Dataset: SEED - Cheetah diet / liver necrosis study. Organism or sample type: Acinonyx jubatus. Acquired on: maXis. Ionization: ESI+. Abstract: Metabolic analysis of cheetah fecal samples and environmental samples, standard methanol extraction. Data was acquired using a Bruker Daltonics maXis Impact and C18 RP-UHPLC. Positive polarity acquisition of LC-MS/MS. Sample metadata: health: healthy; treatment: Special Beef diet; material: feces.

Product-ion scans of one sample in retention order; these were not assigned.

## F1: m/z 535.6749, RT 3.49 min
Peak m/z;RelativeIntensity
160.043;100
349.084;41
285.076;32
323.105;26
177.056;24
122.060;24
189.069;23
311.103;19
217.059;17
275.066;15
350.089;12
114.037;11
145.028;11
174.059;10
191.086;9
162.057;8
324.108;7
286.079;7
107.048;7
351.085;6
179.078;6
339.101;5

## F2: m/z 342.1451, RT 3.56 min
Peak m/z;RelativeIntensity
342.146;100
295.095;25
280.069;21
312.096;18
147.055;15
327.121;14
310.121;12
268.108;10
282.126;7
267.101;7
296.096;6
313.101;6
299.128;5
120.045;4
85.032;4
238.100;3
283.132;3
107.050;3
240.113;3
281.077;3
89.061;3
159.091;3

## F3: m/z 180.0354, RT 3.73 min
Peak m/z;RelativeIntensity
165.012;100
137.017;70
180.035;10
166.014;8
72.081;5
138.021;3
139.013;3

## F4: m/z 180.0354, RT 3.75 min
Peak m/z;RelativeIntensity
165.013;100
137.017;62
180.035;11
93.045;7
166.016;5
138.020;4

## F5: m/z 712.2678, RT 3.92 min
Peak m/z;RelativeIntensity
712.268;100
550.215;49
551.218;14
534.247;9
568.227;8
552.218;6
409.234;4
554.241;3
148.004;3
696.304;2
255.068;2
518.211;2
569.229;2
536.243;2
535.250;2

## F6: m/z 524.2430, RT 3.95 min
Peak m/z;RelativeIntensity
174.059;100
122.060;50
189.070;45
191.083;39
323.108;32
306.171;20
524.238;14
148.003;12
128.054;8
324.110;8
295.112;8
307.169;7
70.067;6
521.309;6
522.266;6
334.163;6
133.103;6
146.067;6
305.096;5
144.101;5
287.136;5
190.074;5

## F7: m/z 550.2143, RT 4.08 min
Peak m/z;RelativeIntensity
550.215;100
536.237;47
518.228;46
532.201;16
148.005;13
537.246;12
409.240;11
516.176;11
126.021;10
534.214;9
500.209;9
547.293;8
164.117;8
85.027;8
120.079;7
500.245;7
427.242;7
201.125;7
107.086;7
345.158;7
425.227;7
533.206;7

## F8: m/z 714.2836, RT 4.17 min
Peak m/z;RelativeIntensity
714.284;100
552.227;36
204.088;34
554.249;23
570.236;22
536.245;14
168.067;11
698.318;11
138.058;10
126.053;9
553.233;9
129.103;8
411.253;8
462.271;8
368.181;7
571.235;7
460.253;6
555.236;6
412.258;6
537.240;5

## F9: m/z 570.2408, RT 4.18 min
Peak m/z;RelativeIntensity
570.240;100
552.236;17
568.226;10
553.236;7
567.364;4
568.347;3
534.230;3
554.241;3
516.189;3
223.990;3
89.059;3
133.088;3
481.256;2
177.112;2
478.258;2
111.043;2
127.039;2
249.168;2
225.160;2
86.098;2
148.060;2
421.338;2

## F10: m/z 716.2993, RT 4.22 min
Peak m/z;RelativeIntensity
716.299;100
554.242;40
714.286;38
551.195;25
533.180;20
696.272;18
713.250;15
534.192;14
552.200;11
127.040;11
550.196;9
538.284;9
532.188;8
478.263;8
476.251;8
556.250;8
333.221;7
437.217;7
539.104;6
204.088;6
536.190;6
209.134;6

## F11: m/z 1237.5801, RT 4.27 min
Peak m/z;RelativeIntensity
496.272;100
478.262;96
464.283;71
482.296;36
497.276;32
1137.433;27
465.286;23
479.263;23
1041.510;22
504.280;19
1138.435;16
1023.497;15
494.254;13
500.297;12
505.282;11
480.272;11
1139.434;10
498.281;10
1024.479;9
421.351;9
1024.523;9
1119.428;9

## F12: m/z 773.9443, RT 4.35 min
Peak m/z;RelativeIntensity
462.268;100
463.271;30
480.278;27
337.253;25
498.289;14
464.270;9
481.282;8
338.257;7
319.243;6
499.291;4
516.299;4
126.023;4
227.144;3

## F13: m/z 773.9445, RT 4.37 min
Peak m/z;RelativeIntensity
462.268;100
463.271;31
480.278;28
337.253;25
498.288;14
464.269;9
481.281;8
338.257;8
319.243;6
499.292;4
516.299;4
126.022;4
227.144;3

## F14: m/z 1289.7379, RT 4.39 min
Peak m/z;RelativeIntensity
462.268;100
480.279;72
498.289;67
1031.591;53
516.299;33
1032.594;31
463.272;30
481.283;21
499.292;19
1033.594;16
337.254;9
517.303;9
464.269;8
482.280;6
500.290;6
1034.596;6
1013.580;5
518.302;3

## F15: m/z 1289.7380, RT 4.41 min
Peak m/z;RelativeIntensity
462.268;100
480.279;70
498.289;68
1031.591;53
516.300;31
1032.594;31
463.271;28
481.282;21
499.293;20
1033.592;15
517.302;10
337.254;9
464.270;9
482.280;6
500.290;6
1034.596;5
1013.585;4
518.300;3

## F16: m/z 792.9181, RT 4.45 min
Peak m/z;RelativeIntensity
462.268;100
500.214;34
463.270;28
337.253;28
480.278;22
554.248;15
464.269;11
501.217;10
538.278;9
518.224;9
498.291;7
338.256;7
319.242;7
481.280;6
126.022;5
555.252;4
536.238;4
502.216;4
227.144;4
519.228;3
208.064;3

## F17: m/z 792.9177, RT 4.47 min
Peak m/z;RelativeIntensity
462.267;100
500.214;37
463.270;32
337.254;28
480.278;18
554.247;15
518.229;12
538.282;11
501.217;10
464.270;10
338.256;8
498.288;7
319.243;7
481.280;6
536.238;6
502.219;5
208.064;5
520.269;4
227.145;4
502.255;4
126.023;3
519.232;3

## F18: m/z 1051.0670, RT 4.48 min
Peak m/z;RelativeIntensity
462.268;100
480.278;55
538.282;55
498.288;38
463.271;29
516.299;21
1031.592;16
539.284;15
481.282;14
337.254;14
499.292;11
520.271;11
1032.594;9
1033.511;7
464.271;7
517.300;6
500.214;6
1033.580;5
482.279;4
533.323;4
502.259;4
413.270;4

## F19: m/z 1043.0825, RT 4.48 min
Peak m/z;RelativeIntensity
462.268;100
538.281;56
480.278;55
498.289;44
463.271;29
516.298;26
1031.595;19
539.286;15
481.282;13
499.293;12
337.254;12
1032.596;11
520.271;9
464.270;9
1033.591;6
482.281;5
517.304;5
540.283;4
338.256;4
500.292;4
502.260;3

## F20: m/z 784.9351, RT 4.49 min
Peak m/z;RelativeIntensity
462.268;100
538.281;68
463.271;33
520.269;29
480.279;26
337.255;25
539.283;23
502.264;21
498.289;14
484.249;14
413.269;14
395.257;12
148.004;10
521.274;10
319.241;10
338.258;9
540.281;9
481.284;7
464.273;7
414.272;6
503.264;5
227.144;4

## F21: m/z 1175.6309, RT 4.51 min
Peak m/z;RelativeIntensity
462.268;100
498.289;69
480.278;58
463.270;29
499.293;22
481.281;17
464.270;9
516.297;7
500.291;6
660.340;5
482.281;4
337.253;4

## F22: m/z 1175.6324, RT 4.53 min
Peak m/z;RelativeIntensity
462.268;100
498.288;65
480.278;58
463.271;28
499.291;21
481.281;16
464.269;8
500.290;6
660.343;5
516.299;5
482.282;5
337.254;4

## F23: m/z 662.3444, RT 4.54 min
Peak m/z;RelativeIntensity
462.268;100
463.271;30
480.278;21
337.253;18
126.023;9
464.269;9
481.281;6
208.065;6
338.256;5
319.243;4
355.264;3
241.196;3

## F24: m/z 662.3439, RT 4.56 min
Peak m/z;RelativeIntensity
462.267;100
463.271;29
480.279;20
337.253;19
126.022;10
464.269;9
481.281;6
208.064;6
319.242;4
338.256;4
227.180;3

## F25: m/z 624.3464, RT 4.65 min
Peak m/z;RelativeIntensity
622.029;100
540.006;11
477.991;5
558.017;4

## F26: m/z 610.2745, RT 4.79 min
Peak m/z;RelativeIntensity
610.275;100
148.005;12
607.299;12
592.257;9
482.227;5
321.187;4
478.226;4
397.330;4
415.320;4
109.105;4
593.270;3
608.306;3
594.258;3

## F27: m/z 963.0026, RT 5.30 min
Peak m/z;RelativeIntensity
129.055;100
507.134;88
500.248;66
423.364;58
441.369;55
147.065;54
85.029;43
491.240;32
500.747;30
733.314;30
491.740;28
835.410;26
481.086;24
853.424;24
889.475;23
424.365;23
963.006;23
523.096;21
508.140;20
733.808;20
541.108;20
660.285;20

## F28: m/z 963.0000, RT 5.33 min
Peak m/z;RelativeIntensity
507.135;100
423.367;30
129.054;20
491.241;20
147.066;20
500.244;19
481.090;17
441.379;16
541.114;15
445.123;14
645.304;14
331.099;14
835.417;13
491.747;13
500.752;12
889.471;11
508.132;11
85.029;9
853.435;9
963.011;9
175.151;9
724.301;8

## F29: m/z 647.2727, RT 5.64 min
Peak m/z;RelativeIntensity
299.140;100
647.272;47
300.142;21
443.179;18
441.166;16
301.119;9
327.132;9
286.132;8
329.147;8
255.114;8
442.167;7
205.097;6
331.133;5
411.157;5
285.126;5
444.182;5
190.086;5
283.108;4
413.170;4
311.142;4
302.120;4
287.133;4

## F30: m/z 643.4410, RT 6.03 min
Peak m/z;RelativeIntensity
165.091;100
427.358;57
166.097;17
203.106;13
428.358;13
149.097;8
429.361;6
602.027;6
191.108;6
217.124;5
245.155;5
327.147;4
589.416;4
622.028;4
177.088;4
425.359;4

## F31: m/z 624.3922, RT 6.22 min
Peak m/z;RelativeIntensity
622.029;100
540.007;12
477.991;4
174.059;4
558.018;3

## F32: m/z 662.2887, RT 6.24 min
Peak m/z;RelativeIntensity
313.155;100
314.159;21
662.289;18
455.182;15
457.197;12
255.114;11
341.146;9
315.132;8
300.146;6
205.096;5
190.089;5
329.150;5
115.039;5
331.128;5
456.185;4
283.110;4
529.242;4
427.189;4
299.138;4
174.059;4
458.204;4
301.151;4

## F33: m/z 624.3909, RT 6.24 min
Peak m/z;RelativeIntensity
622.029;100
540.007;11
477.990;4
558.017;4

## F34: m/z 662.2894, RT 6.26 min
Peak m/z;RelativeIntensity
313.155;100
314.159;22
662.292;17
455.182;16
457.197;12
255.114;11
341.149;10
315.134;8
300.147;7
456.185;5
190.087;5
115.040;5
340.143;5
299.139;5
205.096;4
427.185;4
425.168;4
529.238;3
283.110;3
301.156;3

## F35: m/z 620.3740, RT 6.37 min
Peak m/z;RelativeIntensity
540.006;100
477.990;40
558.017;30
455.987;23
393.971;23
475.995;22
413.977;13
541.010;12
415.973;12
331.955;12
351.962;11
289.942;8
457.986;7
269.937;6
290.926;6
353.957;5
478.991;4
352.946;4
125.992;4
291.940;4
311.946;4
559.015;4

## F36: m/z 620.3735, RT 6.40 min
Peak m/z;RelativeIntensity
540.006;100
477.989;33
558.017;32
475.995;20
393.972;19
455.988;18
415.973;13
413.979;12
331.954;11
541.008;10
351.961;7
457.986;6
289.943;5
353.956;5
559.021;4
373.966;4
329.959;4
478.991;4
333.951;4
269.937;4
395.968;3
352.946;3

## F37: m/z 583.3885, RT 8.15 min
Peak m/z;RelativeIntensity
583.391;100
558.023;8
505.329;7
184.897;6
389.254;5

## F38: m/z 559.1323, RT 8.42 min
Peak m/z;RelativeIntensity
559.132;100
357.068;21
225.062;9
301.060;9
356.068;8
223.065;7
224.064;7
355.069;6
227.040;6
287.010;6
299.064;5
283.048;5
226.047;5
285.013;4
359.068;4
358.066;3
281.052;3
300.064;3
372.103;3
269.000;2
373.097;2
73.047;2

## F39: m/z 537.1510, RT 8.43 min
Peak m/z;RelativeIntensity
355.071;100
285.012;57
223.064;53
299.063;39
225.043;34
267.001;29
356.070;27
281.055;25
300.064;19
371.100;18
286.011;15
357.068;15
73.048;12
287.005;12
149.046;11
207.033;9
224.066;8
256.267;7
282.050;7
307.115;7
497.281;7
226.042;6

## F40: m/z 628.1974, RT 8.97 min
Peak m/z;RelativeIntensity
355.070;100
223.065;48
299.063;41
356.072;32
285.010;29
225.045;21
281.052;17
359.030;16
266.999;16
371.102;15
357.068;14
300.061;10
341.018;10
429.087;10
207.030;6
430.089;6
286.012;6
360.033;6
301.063;6
373.090;5
224.062;5
73.048;5

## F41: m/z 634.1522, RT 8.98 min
Peak m/z;RelativeIntensity
634.153;100
357.069;12
358.068;9
225.060;9
356.071;8
355.069;7
223.062;6
287.008;4
301.061;4
362.025;4
285.011;4
286.012;4
311.290;4
224.066;3
376.083;3
299.069;3
300.067;3
359.072;2
226.051;2
284.824;2
361.025;2

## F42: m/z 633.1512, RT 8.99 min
Peak m/z;RelativeIntensity
633.150;100
357.069;21
356.071;13
223.064;12
355.070;11
300.064;8
299.068;7
287.009;7
358.070;7
301.060;7
225.060;6
373.099;5
285.011;5
283.051;5
224.065;4
227.041;4
371.103;4
286.011;4
361.025;4
73.048;4
302.064;3
341.016;3

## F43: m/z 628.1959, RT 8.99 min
Peak m/z;RelativeIntensity
355.072;100
223.064;48
285.011;36
356.073;34
299.062;31
359.030;21
225.044;20
357.068;17
371.102;16
267.001;13
281.051;13
341.020;12
286.010;12
300.065;10
207.031;9
429.087;9
224.063;8
360.028;8
73.048;7
297.082;7
372.100;6
373.084;6

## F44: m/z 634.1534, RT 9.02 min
Peak m/z;RelativeIntensity
634.152;100
357.068;20
356.073;10
358.067;10
225.060;7
285.013;7
311.301;7
283.049;7
301.059;6
283.260;6
355.066;5
224.067;5
300.060;5
223.069;5
299.062;4

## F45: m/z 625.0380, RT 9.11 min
Peak m/z;RelativeIntensity
622.030;100
623.033;17
540.007;11
477.991;5
558.019;4

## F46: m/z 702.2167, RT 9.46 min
Peak m/z;RelativeIntensity
355.071;100
359.029;43
356.070;38
223.065;37
299.063;31
285.011;25
429.087;22
371.100;21
357.069;20
281.051;17
341.018;17
297.082;15
360.028;13
149.045;13
225.043;12
300.062;11
372.104;11
430.091;11
267.002;10
224.066;9
373.096;8
361.029;7

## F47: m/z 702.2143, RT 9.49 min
Peak m/z;RelativeIntensity
355.070;100
223.066;35
356.070;34
299.063;33
359.029;27
371.100;26
285.011;26
429.091;20
281.053;18
341.020;18
225.043;16
297.081;15
357.066;13
360.031;10
300.063;9
372.102;9
430.090;9
266.999;8
287.010;7
224.063;7
361.025;7
167.056;7

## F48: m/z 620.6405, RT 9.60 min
Peak m/z;RelativeIntensity
540.007;100
477.990;39
558.018;31
393.972;23
475.996;23
455.990;18
415.973;14
413.979;14
541.010;11
331.955;10
351.962;7
457.983;6
289.944;5
269.938;5
373.968;5
125.993;5
478.990;4
349.966;4
311.948;4
329.958;4
411.983;3
287.950;3

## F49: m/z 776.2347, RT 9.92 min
Peak m/z;RelativeIntensity
355.071;100
299.063;37
356.071;35
371.100;35
359.027;35
223.064;27
357.069;25
429.087;23
285.011;21
281.052;19
360.032;12
341.022;12
372.103;11
225.043;9
445.121;8
373.095;8
430.094;8
300.060;7
224.064;7
297.087;6
415.033;6
503.107;6

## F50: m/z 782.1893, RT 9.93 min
Peak m/z;RelativeIntensity
782.190;100
357.068;15
355.070;8
356.068;7
299.066;7
358.066;6
361.030;6
431.086;5
301.064;5
223.061;4
372.105;3
300.062;3
287.010;3
343.012;3
359.026;3
149.046;3
341.020;3
371.101;3
360.031;2
374.101;2
224.062;2
362.026;2

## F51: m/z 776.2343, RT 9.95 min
Peak m/z;RelativeIntensity
355.072;100
356.071;41
299.061;39
359.030;31
371.102;30
223.065;28
429.089;20
357.069;19
285.011;19
281.050;17
341.017;17
225.045;14
445.118;13
360.031;13
266.998;12
300.062;11
430.091;11
372.103;11
149.045;10
361.028;10
224.063;9
297.084;9

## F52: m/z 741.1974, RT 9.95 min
Peak m/z;RelativeIntensity
299.062;100
359.030;61
281.052;56
149.046;34
239.096;32
225.044;31
415.037;28
300.062;28
341.020;28
355.071;25
167.056;24
221.085;20
282.052;20
361.027;19
301.060;18
147.066;18
429.094;16
360.030;13
503.106;12
344.977;10
416.038;10
356.069;9

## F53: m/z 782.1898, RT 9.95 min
Peak m/z;RelativeIntensity
782.188;100
357.071;12
356.074;11
299.064;8
355.069;7
301.068;6
358.064;6
372.103;6
373.099;6
361.030;5
225.055;5
431.083;5
223.061;4
300.074;4
432.096;4
374.102;4
360.028;4
341.016;4
190.900;3
224.063;3
281.046;3
283.052;3

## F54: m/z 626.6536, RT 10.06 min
Peak m/z;RelativeIntensity
623.033;100
624.035;61
541.010;15
625.036;8
542.012;7
478.993;4
394.975;4
540.010;4
559.013;4
622.031;4
477.992;3
190.904;3
476.994;3
560.019;3

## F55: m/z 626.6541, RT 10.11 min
Peak m/z;RelativeIntensity
623.034;100
624.035;71
541.008;16
625.033;8
477.989;8
559.031;7
542.008;7
478.990;7
394.974;6
355.072;5
415.975;5
413.979;5
395.975;4
416.979;4
622.028;4
190.904;4
246.924;4
414.980;4
539.997;4
393.970;3
560.020;3

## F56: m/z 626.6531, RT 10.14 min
Peak m/z;RelativeIntensity
623.032;100
624.035;68
541.010;12
542.016;8
625.042;7
559.021;5
478.987;5
540.007;4
190.899;3
355.074;3
622.025;3
393.971;3
456.996;3

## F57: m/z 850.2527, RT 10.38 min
Peak m/z;RelativeIntensity
355.070;100
371.101;35
356.071;34
359.030;24
299.062;24
429.089;21
341.019;17
357.069;16
223.064;16
285.011;14
430.092;12
372.101;12
281.051;11
445.117;11
373.095;8
297.084;7
360.026;7
300.062;7
224.063;6
267.002;6
361.027;6
149.046;5

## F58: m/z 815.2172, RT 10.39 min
Peak m/z;RelativeIntensity
355.070;100
299.062;52
239.096;35
356.070;32
281.053;26
149.045;24
359.030;22
357.067;20
285.010;18
415.037;16
300.065;16
167.055;16
225.045;14
221.084;13
341.021;12
147.065;9
267.001;9
400.988;8
282.056;8
416.040;7
429.093;6
430.090;6

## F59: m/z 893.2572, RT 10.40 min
Peak m/z;RelativeIntensity
355.071;100
356.072;35
299.063;26
429.091;23
371.102;21
359.030;18
281.052;18
445.123;16
223.063;15
357.069;14
239.094;12
415.036;10
360.029;10
372.101;9
149.045;9
285.011;9
341.018;8
221.085;8
225.045;8
430.095;7
431.088;7
361.024;6

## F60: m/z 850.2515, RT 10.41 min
Peak m/z;RelativeIntensity
355.072;100
371.102;38
299.063;30
356.072;29
359.031;27
223.064;24
429.090;21
357.070;18
285.009;16
281.053;15
341.018;15
297.083;12
372.104;11
266.999;11
373.097;10
445.120;10
430.090;10
360.032;9
361.027;9
431.084;7
225.045;7
300.064;6

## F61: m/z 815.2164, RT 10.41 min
Peak m/z;RelativeIntensity
355.071;100
299.063;53
281.053;48
239.095;44
356.071;40
149.043;30
359.027;26
285.008;21
221.084;19
357.069;19
341.017;19
415.037;18
73.047;18
225.045;18
167.056;16
240.097;13
301.062;12
147.066;12
300.066;12
373.080;10
416.035;10
266.996;10

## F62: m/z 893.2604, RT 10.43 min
Peak m/z;RelativeIntensity
355.070;100
299.063;30
371.100;30
359.030;27
357.068;26
429.091;26
356.071;24
341.014;20
149.045;15
281.052;14
225.045;13
285.011;13
223.063;12
167.057;12
300.065;12
372.105;11
415.043;10
239.098;10
297.084;10
221.083;9
446.126;9
430.090;8

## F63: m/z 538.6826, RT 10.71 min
Peak m/z;RelativeIntensity
282.278;100
283.284;31
318.791;21
381.801;20
408.790;20
299.306;19
363.790;19
281.297;19
453.785;18
355.072;18
426.804;17
336.802;12
285.009;11
281.050;8
308.811;6
223.066;6
225.046;6
415.805;6
191.903;6
286.018;6
471.801;5
73.048;5
